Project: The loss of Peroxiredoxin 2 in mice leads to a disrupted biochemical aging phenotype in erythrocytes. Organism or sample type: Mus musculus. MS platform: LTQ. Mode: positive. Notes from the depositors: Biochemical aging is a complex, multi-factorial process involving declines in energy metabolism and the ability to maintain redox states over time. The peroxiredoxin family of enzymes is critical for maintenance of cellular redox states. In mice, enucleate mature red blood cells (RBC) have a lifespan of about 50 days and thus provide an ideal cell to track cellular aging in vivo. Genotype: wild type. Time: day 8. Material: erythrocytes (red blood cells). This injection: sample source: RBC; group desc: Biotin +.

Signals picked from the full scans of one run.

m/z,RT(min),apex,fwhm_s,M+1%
927.1,5.87,2.4e4,3,-
579.6,5.87,2.4e4,2,-
510.3,5.87,1.8e4,3,-
410.4,5.87,1.8e4,2,-
822.4,5.87,1.3e4,2,-
316.0,5.87,1.2e4,3,-
849.5,5.87,9.5e3,2,-
855.1,5.87,7.3e3,4,-
724.3,5.87,7.2e3,4,-
557.5,5.88,2.4e4,3,34
466.3,5.88,1.4e4,3,-
381.2,5.88,1.1e4,4,-
870.4,5.88,9.9e3,3,-
504.5,5.88,9.7e3,4,-
803.4,5.88,8.4e3,1,-
250.1,5.88,8.3e3,3,-
498.2,5.89,6.4e4,3,43
535.4,5.89,2.1e4,2,-
818.3,5.89,1.2e4,3,-
422.5,5.89,1.0e4,5,-
896.9,5.89,9.9e3,2,-
277.6,5.89,7.7e3,4,-
816.2,5.89,2.9e4,5,-
795.8,5.89,2.2e4,4,-
422.2,5.89,1.4e4,4,-
778.1,5.89,1.3e4,3,43
513.5,5.89,8.3e3,4,-
126.2,5.89,7.3e3,2,-
431.0,5.89,7.3e3,2,-
406.3,5.90,4.4e4,2,-
926.5,5.90,3.1e4,3,-
803.9,5.90,1.9e4,2,-
405.3,5.90,1.0e4,4,-
929.7,5.91,9.8e3,4,-
863.4,5.91,7.6e3,3,-
777.9,5.92,2.1e4,3,-
785.8,5.92,1.7e4,2,-
316.4,5.92,1.2e4,7,-
903.8,5.92,7.9e3,3,-
777.5,5.93,9.2e3,5,-
896.5,5.93,1.6e4,3,-
772.4,5.93,1.1e4,3,-
947.2,5.93,9.0e3,3,-
257.5,5.93,8.0e3,3,-
816.6,5.94,6.4e4,3,-
326.3,5.94,1.1e4,2,-
269.4,5.94,7.9e3,5,-
290.1,5.94,7.5e3,4,-
955.9,5.95,2.0e4,5,37
382.3,5.95,1.6e4,3,-
362.1,5.95,1.5e4,3,-
802.4,5.95,1.4e4,2,-
230.1,5.95,1.1e4,2,-
336.1,5.95,8.3e3,3,-
942.4,5.95,7.4e3,2,-
219.2,5.95,1.3e4,2,-
227.2,5.95,1.1e4,3,-
377.3,5.95,1.0e4,2,-
372.3,5.95,9.9e3,2,-
572.5,5.95,9.6e3,2,-
556.3,5.95,8.4e3,1,-
887.3,5.95,7.9e3,3,-
242.3,5.95,7.7e3,3,-
275.2,5.95,7.6e3,2,-
955.4,5.96,2.9e4,4,-
435.9,5.96,1.8e4,3,-
831.6,5.96,1.6e4,2,-
779.0,5.96,1.4e4,3,-
160.3,5.96,1.4e4,5,-
663.1,5.96,1.3e4,3,-
229.2,5.96,1.1e4,3,-
302.2,5.96,1.1e4,3,-
431.5,5.96,1.1e4,5,-
251.2,5.96,1.0e4,4,-
386.3,5.96,1.0e4,2,-
131.2,5.96,9.8e3,3,-
247.1,5.96,9.7e3,2,-
985.4,5.96,8.0e3,3,-
428.3,5.96,7.9e3,2,-
374.3,5.96,7.4e3,2,-
925.6,5.97,3.3e4,1,-
384.3,5.97,3.1e4,5,-
175.0,5.97,2.4e4,3,-
842.6,5.97,2.4e4,3,-
820.9,5.97,1.8e4,3,-
656.6,5.97,1.5e4,2,-
216.2,5.97,1.3e4,3,-
245.0,5.97,1.3e4,3,-
480.0,5.97,1.3e4,2,-
774.4,5.97,1.3e4,5,-
213.1,5.97,1.1e4,2,-
866.3,5.97,1.0e4,2,-
215.3,5.97,1.0e4,2,-
542.3,5.97,9.4e3,3,-
321.2,5.97,8.8e3,4,-
222.1,5.97,8.7e3,3,-
205.1,5.97,5.3e4,14,-
662.6,5.97,3.7e4,2,-
731.0,5.97,2.1e4,4,-
217.1,5.97,1.8e4,3,-
798.5,5.97,1.6e4,3,-
273.2,5.97,1.3e4,3,-
727.8,5.97,1.0e4,2,-
371.1,5.97,7.5e3,2,-
426.2,5.98,6.7e4,9,34
834.5,5.98,6.4e4,3,-
836.5,5.98,3.5e4,8,50
467.9,5.98,3.5e4,4,-
771.6,5.98,3.3e4,3,-
755.3,5.98,3.0e4,1,-
416.4,5.98,2.8e4,3,-
830.7,5.98,2.7e4,4,-
440.3,5.98,2.6e4,3,-
489.3,5.98,1.6e4,3,-
369.4,5.98,1.5e4,2,-
300.3,5.98,1.3e4,5,-
708.5,5.98,1.1e4,3,-
252.1,5.98,9.1e3,3,-
856.1,5.99,3.4e4,2,-
524.2,5.99,3.1e4,5,35
732.9,5.99,3.0e4,4,28
749.5,5.99,2.2e4,4,-
497.0,5.99,1.9e4,5,-
327.2,5.99,1.8e4,5,-
547.4,5.99,1.8e4,3,-
820.4,6.00,4.4e4,3,-
582.3,6.00,1.7e4,4,-
620.7,6.00,5.0e4,3,50
794.4,6.00,4.3e4,2,-
510.8,6.00,2.6e4,2,-
874.3,6.00,2.0e4,3,-
748.5,6.01,6.1e4,4,-
765.7,6.01,3.2e4,5,-
503.2,6.01,2.9e4,2,-
607.9,6.01,2.0e4,3,-
623.3,6.01,1.7e4,3,-
422.1,6.01,1.2e4,5,-
486.3,6.01,8.2e3,5,-
436.8,6.02,1.9e4,3,-
544.6,6.02,1.2e4,3,-
414.3,6.02,3.0e4,3,-
528.5,6.02,2.9e4,9,-
862.5,6.02,2.0e4,2,-
765.2,6.02,1.7e4,3,-
520.5,6.02,1.4e4,4,-
707.5,6.02,1.1e4,7,-
312.1,6.02,8.9e3,3,-
456.1,6.03,3.7e4,6,-
573.0,6.03,8.1e3,4,-
364.5,6.04,5.2e4,3,29
496.0,6.04,4.5e4,1,-
835.5,6.04,4.1e4,7,-
376.3,6.04,1.7e4,4,-
781.3,6.04,1.1e4,2,-
388.4,6.04,9.9e3,3,-
253.4,6.04,9.3e3,3,-
172.4,6.05,2.6e4,3,-
722.8,6.05,1.6e4,2,-
750.1,6.05,1.0e4,2,-
222.2,6.05,7.9e3,2,-
829.4,6.05,5.0e4,4,-
800.7,6.05,4.4e4,6,-
799.7,6.05,1.8e4,4,-
373.2,6.05,1.2e4,3,-
954.5,6.05,9.6e3,3,-
846.2,6.05,9.3e3,2,-
740.6,6.05,9.2e3,3,-
856.1,6.06,2.6e4,6,59
133.1,6.06,2.6e4,5,-
287.2,6.06,1.9e4,3,-
798.3,6.06,1.7e4,4,-
822.4,6.06,1.6e4,2,-
663.5,6.06,1.6e4,4,-
578.3,6.06,1.5e4,4,-
131.3,6.06,1.2e4,3,-
841.9,6.06,1.2e4,2,-
838.5,6.06,1.0e4,2,-
717.5,6.06,4.1e4,6,72
704.6,6.06,1.3e4,3,-
831.4,6.06,1.3e4,4,-
643.4,6.06,1.2e4,3,-
999.1,6.06,1.2e4,4,-
851.3,6.06,1.1e4,5,-
476.2,6.06,1.1e4,5,-
435.6,6.07,1.9e4,2,-
662.8,6.07,1.6e4,4,-
389.4,6.07,1.4e4,4,-
145.1,6.07,1.3e4,5,-
630.6,6.07,1.1e4,1,-
141.2,6.07,8.2e3,5,-
698.9,6.07,7.3e3,2,-
617.6,6.07,7.0e3,2,-
744.4,6.08,5.4e4,5,57
701.3,6.08,2.3e4,5,-
405.4,6.08,2.0e4,6,-
888.3,6.08,1.7e4,3,66
132.4,6.08,1.5e4,3,-
449.5,6.08,1.1e4,2,-
845.0,6.08,9.6e3,4,-
311.2,6.08,8.4e3,4,-
